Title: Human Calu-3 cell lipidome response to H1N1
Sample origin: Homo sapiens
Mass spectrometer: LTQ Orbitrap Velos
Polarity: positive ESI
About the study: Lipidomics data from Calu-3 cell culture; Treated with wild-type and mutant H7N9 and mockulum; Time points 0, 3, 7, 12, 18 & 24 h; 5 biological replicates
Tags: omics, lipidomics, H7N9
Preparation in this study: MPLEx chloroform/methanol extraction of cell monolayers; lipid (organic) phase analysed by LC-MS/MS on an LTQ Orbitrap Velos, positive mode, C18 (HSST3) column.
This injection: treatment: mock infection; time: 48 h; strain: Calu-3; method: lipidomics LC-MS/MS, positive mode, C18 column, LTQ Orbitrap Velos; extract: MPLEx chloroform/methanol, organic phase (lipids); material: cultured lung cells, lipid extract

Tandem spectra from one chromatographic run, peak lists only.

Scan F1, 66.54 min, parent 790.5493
183.971 / 51
184.984 / 8
185.888 / 4
451.447 / 4
488.720 / 4
490.334 / 3
518.941 / 3
590.538 / 3
604.532 / 6
605.667 / 100
649.773 / 25
666.821 / 10
746.919 / 5
757.634 / 5
772.622 / 5
773.567 / 7
775.274 / 3
782.782 / 3

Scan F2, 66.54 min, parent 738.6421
95.084 / 34
97.100 / 16
109.100 / 27
121.099 / 22
127.110 / 38
135.115 / 24
184.071 / 25
437.357 / 23
438.360 / 75
439.363 / 65
440.375 / 26
441.378 / 15
464.376 / 17
465.383 / 34
466.391 / 52
467.395 / 66
576.498 / 52
577.501 / 100

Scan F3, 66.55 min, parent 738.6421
437.450 / 28
438.398 / 57
439.388 / 51
440.449 / 19
441.428 / 14
463.501 / 6
464.459 / 12
465.427 / 34
466.415 / 64
467.426 / 70
549.637 / 4
575.499 / 7
576.528 / 35
577.566 / 100
614.774 / 4
703.749 / 4
720.769 / 8
721.640 / 38

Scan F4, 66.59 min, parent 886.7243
184.008 / 100
185.109 / 17
520.645 / 15
563.715 / 16
578.539 / 18
588.669 / 15
602.532 / 16
622.393 / 20
630.596 / 28
786.112 / 20
786.894 / 24
802.829 / 16
826.758 / 34
841.353 / 20
843.772 / 77
844.696 / 32
851.850 / 17
868.862 / 50

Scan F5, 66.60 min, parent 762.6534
95.084 / 9
97.100 / 3
109.100 / 9
121.100 / 5
123.115 / 4
124.998 / 3
127.110 / 9
135.115 / 6
149.130 / 3
184.071 / 100
185.074 / 14
186.075 / 6
263.233 / 5
265.249 / 5
463.372 / 24
465.388 / 24
491.403 / 6
601.511 / 18

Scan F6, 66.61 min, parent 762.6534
184.081 / 22
185.142 / 4
369.080 / 5
497.084 / 3
510.249 / 3
524.367 / 3
553.350 / 4
565.575 / 5
626.646 / 2
637.265 / 3
638.653 / 2
639.573 / 7
696.319 / 1
706.538 / 3
728.833 / 3
744.228 / 6
745.476 / 1
762.643 / 100

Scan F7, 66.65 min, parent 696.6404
95.084 / 7
97.100 / 7
111.116 / 5
125.992 / 4
133.084 / 5
184.068 / 9
282.280 / 4
294.312 / 17
311.290 / 77
312.321 / 31
313.268 / 16
384.376 / 8
423.376 / 13
660.656 / 14
661.603 / 10
678.666 / 100
692.370 / 4
696.640 / 14

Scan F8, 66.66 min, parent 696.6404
297.324 / 3
311.228 / 31
312.262 / 4
313.275 / 11
340.316 / 2
341.277 / 2
367.262 / 2
423.421 / 10
435.208 / 2
440.678 / 2
599.577 / 2
622.648 / 2
636.388 / 2
638.723 / 2
661.730 / 17
678.702 / 100
679.558 / 43
680.388 / 2

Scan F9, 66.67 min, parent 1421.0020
350.167 / 6
416.182 / 5
605.588 / 14
638.663 / 4
727.566 / 4
823.415 / 6
844.735 / 7
848.644 / 9
1002.856 / 11
1139.146 / 16
1185.435 / 18
1191.503 / 7
1246.664 / 10
1303.827 / 8
1367.204 / 21
1398.414 / 8
1402.545 / 43
1421.017 / 100

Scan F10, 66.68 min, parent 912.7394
487.262 / 18
488.550 / 100
571.526 / 28
573.166 / 27
574.399 / 14
577.230 / 22
608.460 / 30
631.326 / 22
658.805 / 14
708.648 / 21
773.341 / 28
800.989 / 23
804.828 / 29
853.579 / 36
867.041 / 23
868.925 / 36
895.467 / 76
896.382 / 19

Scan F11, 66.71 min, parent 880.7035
183.959 / 100
185.149 / 5
186.089 / 2
469.298 / 2
578.478 / 2
592.611 / 3
598.574 / 2
623.650 / 2
624.748 / 2
697.629 / 4
738.598 / 4
739.876 / 10
820.695 / 2
821.685 / 13
823.734 / 2
837.782 / 10
862.519 / 5
863.578 / 4

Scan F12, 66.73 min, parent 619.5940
93.069 / 4
95.084 / 32
97.100 / 100
107.084 / 5
109.100 / 20
111.115 / 42
121.100 / 8
123.115 / 10
125.131 / 6
135.115 / 6
137.131 / 5
149.131 / 3
151.146 / 2
163.146 / 1
239.233 / 2
297.274 / 2
316.894 / 4
321.311 / 2

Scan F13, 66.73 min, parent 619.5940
135.100 / 5
137.052 / 4
149.161 / 4
151.147 / 4
191.242 / 4
219.152 / 5
225.210 / 6
247.212 / 4
261.258 / 4
263.236 / 6
281.200 / 13
289.251 / 4
297.253 / 6
321.326 / 4
345.321 / 51
363.363 / 100
377.319 / 6
379.397 / 5

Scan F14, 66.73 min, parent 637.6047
95.084 / 53
96.088 / 5
97.100 / 100
109.100 / 42
111.115 / 51
123.115 / 26
125.131 / 19
137.130 / 14
139.146 / 5
151.146 / 7
165.162 / 5
221.223 / 7
239.233 / 48
257.244 / 17
313.269 / 86
321.311 / 8
395.347 / 14
581.234 / 11

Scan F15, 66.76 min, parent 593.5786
95.084 / 100
97.100 / 68
99.116 / 23
109.100 / 79
111.115 / 33
113.131 / 16
123.115 / 43
125.131 / 12
137.131 / 20
151.146 / 9
239.233 / 36
257.244 / 17
297.274 / 35
309.322 / 14
310.306 / 75
327.332 / 19
353.335 / 21
593.577 / 74

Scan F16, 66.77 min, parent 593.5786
141.138 / 29
155.187 / 43
169.181 / 46
211.160 / 39
225.187 / 50
239.242 / 34
253.255 / 10
257.211 / 27
263.114 / 13
295.356 / 16
297.363 / 40
298.329 / 18
309.367 / 22
337.309 / 100
353.301 / 23
519.878 / 10
574.711 / 9
575.986 / 9

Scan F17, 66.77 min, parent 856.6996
183.977 / 100
185.086 / 35
185.950 / 8
257.103 / 4
313.186 / 4
551.609 / 3
562.635 / 3
576.204 / 4
588.596 / 4
591.619 / 4
599.608 / 3
600.523 / 11
673.516 / 3
758.786 / 3
769.527 / 5
822.140 / 6
825.949 / 4
838.807 / 10

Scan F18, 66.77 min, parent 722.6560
95.084 / 1
109.100 / 2
124.998 / 2
133.084 / 2
184.071 / 100
185.074 / 25
186.075 / 12
310.306 / 2
313.269 / 2
320.327 / 3
338.338 / 5
339.284 / 7
349.343 / 1
356.347 / 2
423.378 / 5
449.398 / 1
687.619 / 3
704.681 / 2

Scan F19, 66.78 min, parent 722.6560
184.006 / 11
185.104 / 3
186.109 / 1
313.252 / 8
339.318 / 45
341.363 / 6
364.290 / 2
421.355 / 4
423.380 / 53
449.419 / 11
599.638 / 1
662.680 / 1
663.593 / 1
687.699 / 100
704.760 / 8
705.661 / 76
706.543 / 4
714.113 / 2

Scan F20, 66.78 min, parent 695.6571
185.119 / 21
255.257 / 29
275.039 / 29
297.224 / 16
311.356 / 72
320.342 / 20
363.322 / 32
465.100 / 17
551.737 / 19
567.611 / 57
590.600 / 11
597.528 / 56
620.211 / 14
621.519 / 63
639.249 / 36
651.480 / 20
677.720 / 65
678.866 / 100

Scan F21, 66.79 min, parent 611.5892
221.049 / 8
282.237 / 7
283.234 / 13
284.298 / 10
299.288 / 7
355.098 / 73
356.115 / 100
357.121 / 19
371.112 / 11
499.540 / 8
505.536 / 12
551.524 / 8
553.465 / 10
555.442 / 51
575.577 / 8
593.534 / 98
594.618 / 12
603.381 / 7

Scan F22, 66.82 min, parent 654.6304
152.095 / 13
185.156 / 40
203.850 / 13
278.337 / 10
332.405 / 17
341.920 / 19
360.270 / 25
371.272 / 40
406.013 / 15
504.839 / 13
509.530 / 25
529.476 / 31
532.107 / 18
591.943 / 28
625.902 / 23
636.446 / 53
637.527 / 100

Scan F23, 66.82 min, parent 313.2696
95.084 / 11
97.100 / 4
103.074 / 2
109.100 / 8
111.115 / 1
117.089 / 1
123.115 / 5
125.131 / 1
131.104 / 1
137.131 / 2
151.146 / 1
173.151 / 1
221.224 / 1
239.234 / 4
257.244 / 12
313.270 / 100

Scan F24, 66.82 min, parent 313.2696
81.086 / 10
83.064 / 16
95.072 / 16
109.104 / 20
111.148 / 7
123.114 / 16
125.060 / 4
137.064 / 11
139.107 / 4
151.099 / 5
165.168 / 8
205.057 / 4
221.201 / 8
237.146 / 2
239.191 / 79
257.209 / 100
295.164 / 3
313.271 / 48

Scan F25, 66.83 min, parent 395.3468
93.069 / 2
95.084 / 14
97.064 / 2
97.100 / 13
107.084 / 3
109.100 / 9
111.115 / 6
121.100 / 8
123.115 / 5
125.094 / 2
135.115 / 7
137.131 / 2
139.110 / 2
149.130 / 4
163.146 / 2
303.300 / 5
321.311 / 9
395.347 / 100

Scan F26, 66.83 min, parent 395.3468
95.070 / 7
97.129 / 4
109.125 / 7
111.147 / 6
121.140 / 4
123.064 / 7
125.043 / 4
135.060 / 10
137.119 / 3
149.152 / 5
151.120 / 3
163.098 / 4
177.173 / 4
207.244 / 4
303.245 / 35
321.266 / 100
322.390 / 3
377.426 / 21

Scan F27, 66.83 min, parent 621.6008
95.084 / 32
96.088 / 13
97.100 / 100
98.103 / 39
109.100 / 21
110.103 / 11
111.115 / 40
112.119 / 20
121.099 / 4
123.115 / 8
124.119 / 4
125.130 / 5
135.115 / 6
137.131 / 4
318.893 / 13
433.146 / 5
536.764 / 3
621.607 / 5

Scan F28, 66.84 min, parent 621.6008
149.079 / 7
155.094 / 6
281.109 / 7
282.198 / 11
283.347 / 9
310.388 / 6
345.410 / 24
346.386 / 42
363.449 / 34
364.360 / 100
365.382 / 78
379.295 / 11
392.479 / 13
393.429 / 10
509.360 / 6
565.374 / 11
603.556 / 8
604.452 / 9

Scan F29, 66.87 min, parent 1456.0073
575.553 / 38
576.220 / 10
577.525 / 33
606.119 / 15
678.519 / 25
849.514 / 23
851.557 / 52
852.457 / 51
853.250 / 24
854.657 / 35
866.848 / 19
877.440 / 12
879.561 / 100
880.423 / 46
1107.809 / 14
1129.200 / 22
1324.407 / 22
1439.145 / 27

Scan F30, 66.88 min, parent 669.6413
283.320 / 13
284.313 / 10
311.262 / 11
329.254 / 6
371.283 / 10
571.572 / 5
609.503 / 6
611.540 / 7
613.535 / 10
626.514 / 6
627.735 / 6
633.827 / 8
634.628 / 7
646.736 / 6
651.634 / 100
652.599 / 34
653.521 / 17
660.523 / 7

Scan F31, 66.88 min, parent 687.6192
93.069 / 5
95.084 / 43
97.100 / 30
107.084 / 6
109.100 / 32
111.116 / 16
121.100 / 20
123.115 / 17
125.131 / 4
135.115 / 20
137.131 / 7
149.131 / 11
163.146 / 6
247.239 / 8
265.249 / 14
331.332 / 6
349.342 / 18
687.619 / 100

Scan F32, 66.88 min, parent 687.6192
247.160 / 8
265.192 / 33
293.199 / 6
321.297 / 14
331.308 / 18
347.314 / 6
349.300 / 100
377.463 / 9
387.445 / 6
403.273 / 6
405.323 / 45
423.375 / 10
431.349 / 8
595.633 / 9
613.605 / 35
631.613 / 10
668.833 / 6
669.700 / 19

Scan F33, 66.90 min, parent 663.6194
247.263 / 1
265.265 / 2
283.209 / 2
311.247 / 2
313.227 / 4
321.273 / 2
339.271 / 20
363.374 / 1
367.328 / 3
395.352 / 12
421.418 / 1
551.365 / 14
571.694 / 2
589.715 / 1
607.416 / 100
608.455 / 2
645.649 / 94
646.604 / 1

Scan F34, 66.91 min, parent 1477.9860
95.084 / 6
97.100 / 3
109.100 / 5
121.100 / 3
123.115 / 3
135.115 / 4
176.990 / 3
195.000 / 2
247.238 / 2
256.955 / 12
263.233 / 3
265.249 / 8
274.965 / 100
595.234 / 2
601.510 / 48
603.526 / 46
875.466 / 3
877.485 / 2

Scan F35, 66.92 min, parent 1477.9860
601.603 / 34
602.603 / 5
603.607 / 29
604.691 / 1
857.557 / 4
858.731 / 1
859.610 / 4
873.530 / 2
875.546 / 100
876.579 / 16
877.559 / 86
878.481 / 4

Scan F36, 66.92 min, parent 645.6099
93.069 / 4
95.084 / 40
97.100 / 100
107.084 / 6
109.100 / 29
111.115 / 50
121.100 / 14
123.115 / 15
125.131 / 10
135.115 / 11
137.131 / 7
149.130 / 6
151.146 / 5
163.146 / 4
177.161 / 3
247.238 / 3
265.248 / 3
645.606 / 7

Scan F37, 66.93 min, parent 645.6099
149.113 / 7
191.104 / 7
205.213 / 9
219.136 / 8
233.264 / 7
247.272 / 9
281.185 / 7
289.312 / 13
307.283 / 21
321.275 / 8
323.313 / 7
335.318 / 8
345.373 / 49
363.380 / 100
373.389 / 11
389.381 / 44
391.430 / 20
627.692 / 19

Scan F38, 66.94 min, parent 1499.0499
601.576 / 40
744.608 / 7
876.635 / 9
879.494 / 46
880.585 / 29
881.593 / 31
882.539 / 21
895.552 / 13
896.647 / 11
897.510 / 100
898.538 / 84
899.601 / 41
981.749 / 6
1216.000 / 8
1434.312 / 8
1455.274 / 14
1481.152 / 7
1499.066 / 16

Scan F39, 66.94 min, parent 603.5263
93.069 / 24
95.084 / 100
97.100 / 47
107.084 / 26
109.100 / 69
111.116 / 26
121.100 / 67
123.115 / 27
135.115 / 64
137.131 / 11
149.130 / 32
151.146 / 11
153.125 / 8
163.146 / 14
165.162 / 10
247.239 / 25
265.249 / 48
603.526 / 76

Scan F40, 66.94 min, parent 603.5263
135.015 / 5
149.140 / 5
163.158 / 4
165.152 / 3
177.159 / 3
195.187 / 3
223.190 / 3
247.300 / 21
263.325 / 2
265.235 / 100
266.185 / 6
303.220 / 3
319.235 / 3
321.258 / 25
339.210 / 3
529.580 / 18
547.605 / 4
585.278 / 3

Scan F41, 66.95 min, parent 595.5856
155.095 / 8
168.838 / 7
257.154 / 12
281.242 / 9
309.274 / 12
320.652 / 7
337.230 / 22
338.357 / 26
343.051 / 6
358.291 / 5
367.314 / 12
419.230 / 6
481.572 / 5
511.677 / 5
539.381 / 20
553.628 / 8
577.327 / 16
595.590 / 100

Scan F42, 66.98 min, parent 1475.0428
575.540 / 22
599.635 / 14
601.614 / 25
602.756 / 34
603.783 / 17
854.557 / 32
855.568 / 19
870.553 / 14
873.571 / 52
874.531 / 41
875.592 / 100
876.609 / 80
881.712 / 20
886.657 / 16
899.641 / 55
900.481 / 30
925.186 / 16
1456.363 / 34

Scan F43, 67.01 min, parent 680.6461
339.312 / 4
341.302 / 4
370.253 / 7
426.478 / 5
485.539 / 6
535.485 / 5
551.469 / 4
568.320 / 7
621.779 / 5
622.545 / 7
624.442 / 14
644.304 / 4
645.558 / 7
662.617 / 100
663.610 / 43
664.554 / 4
671.278 / 5
680.637 / 56

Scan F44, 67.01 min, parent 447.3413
85.087 / 8
99.123 / 6
137.169 / 4
141.069 / 65
267.268 / 5
289.186 / 100
294.268 / 4
307.159 / 26
363.318 / 3
387.156 / 5
405.249 / 3
419.472 / 5
428.366 / 5
429.489 / 13
430.384 / 8
431.177 / 10
438.291 / 8
439.456 / 7

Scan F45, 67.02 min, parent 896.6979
295.255 / 26
488.515 / 18
492.362 / 19
516.606 / 18
572.206 / 34
573.484 / 20
613.511 / 100
614.522 / 25
639.785 / 16
641.578 / 18
762.535 / 17
768.606 / 19
809.601 / 20
816.744 / 21
853.705 / 20
878.139 / 61
878.946 / 69
880.094 / 20

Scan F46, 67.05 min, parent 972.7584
95.084 / 29
97.100 / 21
107.084 / 12
109.100 / 100
123.115 / 17
125.095 / 25
155.105 / 36
184.071 / 12
227.124 / 22
239.233 / 13
255.155 / 11
313.269 / 20
353.228 / 10
355.279 / 21
367.279 / 12
383.238 / 24
437.357 / 10
467.367 / 68

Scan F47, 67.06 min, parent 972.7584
355.373 / 15
383.370 / 16
437.311 / 23
438.399 / 17
439.396 / 26
467.407 / 100
483.442 / 41
609.645 / 21
637.588 / 16
656.623 / 13
663.677 / 10
688.487 / 17
785.501 / 16
913.586 / 10
936.996 / 16
938.844 / 21
954.802 / 29
955.654 / 25

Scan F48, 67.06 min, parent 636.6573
97.100 / 3
111.116 / 1
268.296 / 100
286.306 / 24
368.383 / 27
618.645 / 73
636.655 / 10

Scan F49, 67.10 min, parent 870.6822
184.011 / 100
461.187 / 4
462.292 / 3
463.318 / 3
543.124 / 4
545.482 / 3
572.106 / 2
587.429 / 2
589.575 / 8
613.836 / 3
615.703 / 3
724.800 / 3
746.841 / 7
772.689 / 3
785.856 / 3
813.341 / 3
842.231 / 11
852.641 / 12

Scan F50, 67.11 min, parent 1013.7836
390.057 / 53
450.092 / 51
566.685 / 27
605.310 / 35
645.647 / 32
699.480 / 21
757.739 / 36
851.637 / 55
917.830 / 20
924.912 / 29
936.986 / 26
949.826 / 29
951.005 / 26
954.927 / 31
965.937 / 29
987.492 / 22
995.201 / 100
996.080 / 42

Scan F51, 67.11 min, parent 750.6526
95.084 / 10
97.100 / 5
109.100 / 10
121.100 / 8
123.115 / 5
127.110 / 10
135.115 / 9
149.130 / 4
184.071 / 100
185.074 / 21
186.075 / 6
251.234 / 6
265.249 / 8
451.372 / 43
465.388 / 30
479.403 / 17
575.495 / 11
589.511 / 27

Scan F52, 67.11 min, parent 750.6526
184.027 / 18
185.032 / 4
364.314 / 6
390.417 / 7
437.457 / 9
451.433 / 100
453.476 / 6
465.467 / 69
477.447 / 4
479.452 / 41
493.464 / 5
507.530 / 4
561.559 / 6
575.599 / 31
589.583 / 84
715.750 / 4
732.741 / 5
733.710 / 35

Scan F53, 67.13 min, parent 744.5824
184.009 / 96
184.886 / 2
378.346 / 1
406.229 / 1
461.477 / 1
462.415 / 2
473.434 / 1
474.428 / 2
480.371 / 2
489.380 / 1
504.449 / 5
603.600 / 100
683.984 / 2
684.664 / 7
685.621 / 2
725.854 / 3
726.742 / 7
727.562 / 2

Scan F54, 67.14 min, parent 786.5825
184.045 / 100
364.254 / 4
392.397 / 11
448.412 / 5
466.462 / 3
489.217 / 3
534.396 / 8
558.789 / 5
640.352 / 3
659.745 / 4
698.621 / 3
726.964 / 5
727.593 / 7
744.016 / 4
744.786 / 5
756.756 / 5
768.750 / 20
769.397 / 3

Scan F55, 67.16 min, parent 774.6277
165.986 / 2
183.981 / 100
443.466 / 2
462.191 / 2
509.251 / 2
518.401 / 3
521.207 / 2
540.376 / 2
607.685 / 2
610.443 / 5
633.552 / 2
701.030 / 2
714.278 / 2
715.515 / 2
731.771 / 4
754.294 / 3
761.448 / 2
774.626 / 46

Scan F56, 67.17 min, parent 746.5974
184.045 / 100
185.087 / 8
271.163 / 3
311.146 / 2
448.369 / 4
475.429 / 3
492.231 / 2
503.468 / 2
505.361 / 2
551.684 / 2
604.826 / 4
605.991 / 3
672.601 / 2
686.858 / 4
704.771 / 3
711.474 / 2
727.795 / 4
728.978 / 2

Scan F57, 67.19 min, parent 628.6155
265.200 / 19
341.274 / 28
342.322 / 78
377.681 / 12
383.418 / 12
411.278 / 17
415.316 / 64
439.459 / 12
467.488 / 22
568.524 / 20
570.491 / 21
584.504 / 12
592.533 / 14
593.902 / 19
596.681 / 12
600.564 / 13
610.634 / 98
611.540 / 100

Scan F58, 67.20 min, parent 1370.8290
353.395 / 24
652.530 / 26
715.778 / 28
785.968 / 25
797.083 / 24
819.623 / 39
823.733 / 37
1101.187 / 27
1130.004 / 28
1145.163 / 24
1228.779 / 30
1244.247 / 68
1313.846 / 37
1328.997 / 25
1353.528 / 100
1354.227 / 42
1355.445 / 23
1370.848 / 89

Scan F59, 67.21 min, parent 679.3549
184.098 / 9
328.282 / 31
329.238 / 9
394.651 / 5
396.370 / 6
424.093 / 6
485.115 / 5
567.407 / 5
607.463 / 8
618.608 / 5
619.545 / 10
621.037 / 11
623.367 / 48
632.439 / 6
643.260 / 8
660.533 / 18
661.586 / 100
662.490 / 75

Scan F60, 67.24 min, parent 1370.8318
388.077 / 30
579.694 / 33
610.759 / 26
630.751 / 39
750.458 / 33
790.838 / 27
802.466 / 42
846.767 / 23
851.782 / 26
924.609 / 29
963.692 / 50
1156.950 / 28
1225.372 / 36
1311.115 / 48
1315.061 / 29
1318.260 / 42
1352.057 / 100
1353.013 / 47

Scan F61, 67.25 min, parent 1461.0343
601.703 / 59
826.607 / 32
833.438 / 27
860.542 / 33
862.490 / 34
867.692 / 48
883.497 / 27
886.338 / 54
898.671 / 51
920.958 / 32
1060.937 / 43
1064.214 / 29
1098.724 / 32
1266.189 / 29
1400.892 / 100
1403.495 / 36
1442.523 / 60
1443.997 / 30

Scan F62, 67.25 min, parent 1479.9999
95.084 / 5
97.100 / 3
109.100 / 4
121.100 / 4
135.115 / 3
176.990 / 4
247.239 / 2
256.955 / 11
265.249 / 8
274.965 / 100
275.969 / 5
276.970 / 3
601.511 / 9
602.514 / 14
603.525 / 51
604.529 / 13
605.532 / 6
877.483 / 3

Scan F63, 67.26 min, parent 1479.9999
601.602 / 11
602.595 / 15
603.613 / 35
604.593 / 15
605.598 / 4
849.606 / 1
857.642 / 2
858.596 / 2
859.563 / 4
860.602 / 2
875.552 / 37
876.558 / 48
877.563 / 100
878.554 / 46
879.541 / 11

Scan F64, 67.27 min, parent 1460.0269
822.667 / 49
853.562 / 39
858.552 / 58
859.688 / 69
861.598 / 100
877.457 / 59
879.489 / 52
885.461 / 89
899.469 / 91
1002.852 / 43
1252.117 / 65
1363.161 / 47
1399.436 / 57
1400.696 / 82
1406.395 / 39
1409.708 / 89
1427.396 / 40
1441.932 / 44

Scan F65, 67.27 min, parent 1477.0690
95.084 / 5
109.100 / 4
256.955 / 12
274.965 / 100
275.970 / 7
462.887 / 3
576.630 / 3
599.494 / 4
600.489 / 6
601.511 / 41
602.514 / 38
1184.945 / 4
1185.262 / 4
1185.848 / 4
1209.963 / 4
1246.965 / 4
1269.109 / 7
1297.780 / 7

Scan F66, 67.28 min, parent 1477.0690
599.605 / 4
600.744 / 5
601.560 / 38
602.551 / 23
603.654 / 6
604.667 / 5
855.535 / 2
856.621 / 2
857.595 / 4
858.574 / 5
873.529 / 14
874.535 / 12
875.549 / 100
876.523 / 77
877.519 / 17
878.625 / 8
899.744 / 3
1416.961 / 2

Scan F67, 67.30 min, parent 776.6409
184.066 / 100
186.092 / 3
239.214 / 3
366.948 / 2
385.443 / 5
448.803 / 5
464.372 / 2
498.852 / 4
520.928 / 2
548.549 / 2
679.052 / 6
694.605 / 4
698.552 / 3
713.757 / 2
745.828 / 2
756.244 / 4
758.580 / 18
760.884 / 6

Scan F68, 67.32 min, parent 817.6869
184.006 / 100
184.979 / 15
186.140 / 2
365.341 / 1
392.441 / 2
393.246 / 2
394.211 / 2
424.513 / 1
425.401 / 2
477.545 / 3
478.668 / 2
632.770 / 4
671.637 / 6
676.754 / 8
693.775 / 6
799.779 / 12
800.751 / 2
801.776 / 4

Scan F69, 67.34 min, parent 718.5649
184.011 / 100
461.376 / 11
462.440 / 6
467.487 / 3
478.338 / 2
489.421 / 19
490.387 / 9
495.515 / 3
517.455 / 15
518.456 / 7
523.563 / 2
545.486 / 7
546.530 / 6
577.567 / 24
593.457 / 2
699.746 / 3
700.708 / 9
701.752 / 5

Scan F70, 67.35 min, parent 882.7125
184.041 / 100
475.449 / 15
478.380 / 14
600.489 / 15
603.716 / 15
616.430 / 18
627.719 / 14
628.527 / 14
699.749 / 19
709.808 / 21
754.607 / 19
759.655 / 14
823.726 / 53
827.509 / 86
849.684 / 15
864.217 / 76
865.042 / 45
865.954 / 73

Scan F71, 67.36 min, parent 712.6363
95.084 / 26
97.100 / 7
109.100 / 19
111.116 / 4
123.115 / 9
127.110 / 3
137.131 / 7
155.141 / 9
165.162 / 3
183.172 / 13
211.203 / 13
239.234 / 10
285.238 / 2
439.373 / 89
467.403 / 100
495.434 / 73
523.465 / 42
551.495 / 12

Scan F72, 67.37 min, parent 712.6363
439.425 / 77
440.390 / 11
467.405 / 100
468.458 / 15
495.528 / 62
496.450 / 16
503.268 / 9
523.571 / 71
544.540 / 8
588.632 / 10
619.458 / 7
621.580 / 13
653.483 / 14
657.717 / 9
677.213 / 6
690.799 / 8
695.465 / 34
696.514 / 16

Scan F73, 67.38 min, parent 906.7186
184.076 / 73
213.182 / 14
285.330 / 20
355.062 / 28
506.350 / 14
592.669 / 20
593.792 / 30
624.768 / 13
646.531 / 16
649.493 / 12
650.644 / 22
699.760 / 21
847.582 / 100
848.629 / 15
863.697 / 16
878.664 / 23
887.519 / 37
889.123 / 33

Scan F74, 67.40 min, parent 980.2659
149.043 / 100
167.053 / 19
221.081 / 75
225.040 / 67
239.092 / 32
266.995 / 8
281.047 / 72
285.006 / 50
299.058 / 87
324.982 / 9
326.962 / 7
341.014 / 52
344.972 / 31
355.065 / 37
359.024 / 73
400.979 / 13
415.032 / 17
418.990 / 7
